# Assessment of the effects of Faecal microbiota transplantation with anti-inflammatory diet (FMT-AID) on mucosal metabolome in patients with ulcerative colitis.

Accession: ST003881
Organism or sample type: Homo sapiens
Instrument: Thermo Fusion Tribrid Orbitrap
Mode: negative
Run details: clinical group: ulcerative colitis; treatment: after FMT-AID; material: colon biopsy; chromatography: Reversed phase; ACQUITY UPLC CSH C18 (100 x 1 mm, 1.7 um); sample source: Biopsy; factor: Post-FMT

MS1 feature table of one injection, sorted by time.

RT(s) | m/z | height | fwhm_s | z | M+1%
573 | 130.9412 | 1.9e4 | 16 | - | -
575 | 343.0729 | 2.1e5 | 50 | 1 | 21
575 | 257.0768 | 1.0e5 | 5 | - | -
575 | 293.1841 | 6.7e4 | 7 | - | -
575 | 115.9227 | 5.4e4 | 35 | - | -
575 | 251.1293 | 2.4e4 | 14 | - | -
575 | 568.3865 | 1.6e4 | 11 | - | -
576 | 397.2602 | 1.6e5 | 16 | 1 | 23
576 | 377.1588 | 1.6e5 | 7 | - | -
576 | 195.1390 | 1.4e5 | 7 | - | -
576 | 356.1719 | 1.2e5 | 7 | - | -
576 | 378.1541 | 1.1e5 | 7 | - | -
576 | 393.1018 | 1.0e5 | 7 | - | -
576 | 429.1512 | 8.4e4 | 7 | - | -
576 | 830.6902 | 8.1e4 | 7 | - | -
576 | 331.1499 | 7.9e4 | 7 | - | -
576 | 254.1764 | 6.8e4 | 7 | - | -
576 | 458.3133 | 6.2e4 | 7 | - | -
576 | 355.1769 | 5.5e4 | 7 | - | -
576 | 209.1547 | 4.5e4 | 11 | - | -
576 | 337.1662 | 4.4e4 | 11 | - | -
576 | 345.1478 | 3.3e4 | 7 | - | -
576 | 287.1869 | 3.1e4 | 18 | - | -
576 | 269.1762 | 3.0e4 | 14 | - | -
576 | 299.1869 | 2.8e4 | 21 | - | -
576 | 353.2005 | 2.5e4 | 21 | - | -
578 | 401.1952 | 1.4e5 | 7 | - | -
578 | 280.0829 | 8.7e4 | 7 | - | -
578 | 325.2019 | 7.7e4 | 11 | - | -
578 | 568.3367 | 1.8e4 | 10 | - | -
578 | 464.3152 | 1.6e4 | 66 | - | -
578 | 854.5944 | 1.5e4 | 9 | - | -
580 | 636.3507 | 2.0e5 | 16 | 1 | 27
580 | 558.3344 | 1.4e5 | 16 | 1 | 25
580 | 506.3258 | 1.1e5 | 18 | 1 | 25
580 | 169.1233 | 8.7e4 | 7 | - | -
580 | 534.3576 | 7.5e4 | 25 | 1 | 31
580 | 434.2668 | 5.5e4 | 7 | - | -
580 | 654.3095 | 3.7e4 | 14 | - | -
580 | 640.2938 | 3.3e4 | 12 | - | -
580 | 508.3419 | 3.2e4 | 19 | - | -
580 | 585.3537 | 3.2e4 | 14 | - | -
580 | 307.1918 | 3.1e4 | 7 | - | -
580 | 704.3384 | 2.8e4 | 12 | - | -
580 | 329.1974 | 2.7e4 | 16 | - | -
580 | 279.1605 | 2.5e4 | 40 | - | -
580 | 217.1447 | 2.3e4 | 12 | - | -
580 | 528.2645 | 2.0e4 | 105 | - | -
580 | 452.3157 | 1.9e4 | 12 | - | -
580 | 437.2678 | 1.7e4 | 54 | - | -
580 | 369.1746 | 1.3e4 | 64 | - | -
582 | 298.1567 | 2.2e5 | 33 | - | -
582 | 431.2214 | 1.9e5 | 5 | - | -
582 | 422.3284 | 1.7e5 | 5 | - | -
582 | 345.2287 | 1.1e5 | 5 | - | -
582 | 393.2290 | 1.1e5 | 9 | - | -
582 | 255.1605 | 9.4e4 | 9 | - | -
582 | 441.2505 | 8.9e4 | 10 | - | -
582 | 479.1752 | 7.8e4 | 7 | - | -
582 | 415.2265 | 7.1e4 | 7 | - | -
582 | 179.1077 | 6.6e4 | 7 | - | -
582 | 411.2761 | 4.3e4 | 12 | - | -
582 | 283.2436 | 4.0e4 | 14 | - | -
582 | 326.2342 | 2.9e4 | 9 | - | -
582 | 273.2076 | 2.0e4 | 18 | - | -
582 | 574.4236 | 2.0e4 | 11 | - | -
582 | 165.0556 | 1.7e4 | 32 | - | -
582 | 103.0400 | 1.6e4 | 14 | - | -
582 | 113.0243 | 1.5e4 | 14 | - | -
582 | 134.9217 | 1.5e4 | 11 | - | -
582 | 523.2881 | 1.3e4 | 14 | - | -
583 | 224.0930 | 1.1e5 | 7 | - | -
583 | 255.1216 | 9.1e4 | 7 | - | -
583 | 229.1811 | 8.0e4 | 9 | - | -
583 | 397.1875 | 7.9e4 | 9 | - | -
583 | 395.2214 | 6.7e4 | 14 | - | -
583 | 357.2653 | 3.4e4 | 14 | - | -
583 | 259.1919 | 3.4e4 | 25 | - | -
583 | 427.1594 | 3.2e4 | 11 | - | -
583 | 518.2876 | 1.9e4 | 12 | - | -
583 | 430.3188 | 1.9e4 | 7 | - | -
583 | 313.2023 | 1.5e4 | 19 | - | -
585 | 381.2655 | 1.1e5 | 16 | 1 | 20
585 | 271.2283 | 6.1e4 | 7 | - | -
585 | 235.1342 | 4.8e4 | 9 | - | -
585 | 247.1706 | 3.7e4 | 9 | - | -
585 | 295.1559 | 2.7e4 | 9 | - | -
587 | 581.2403 | 4.7e4 | 14 | - | -
587 | 269.0783 | 4.6e4 | 31 | - | -
589 | 213.1498 | 2.2e5 | 7 | - | -
589 | 249.1500 | 2.1e5 | 7 | - | -
589 | 431.1854 | 1.5e5 | 7 | - | -
589 | 215.1654 | 1.3e5 | 9 | - | -
589 | 499.2665 | 1.7e4 | 16 | - | -
589 | 127.0148 | 1.5e4 | 55 | - | -
590 | 287.2232 | 5.2e4 | 35 | - | -
590 | 538.2694 | 3.6e4 | 12 | - | -
590 | 678.4870 | 3.5e4 | 19 | 1 | 44
590 | 281.1762 | 2.0e4 | 35 | - | -
590 | 120.0773 | 1.8e4 | 9 | - | -
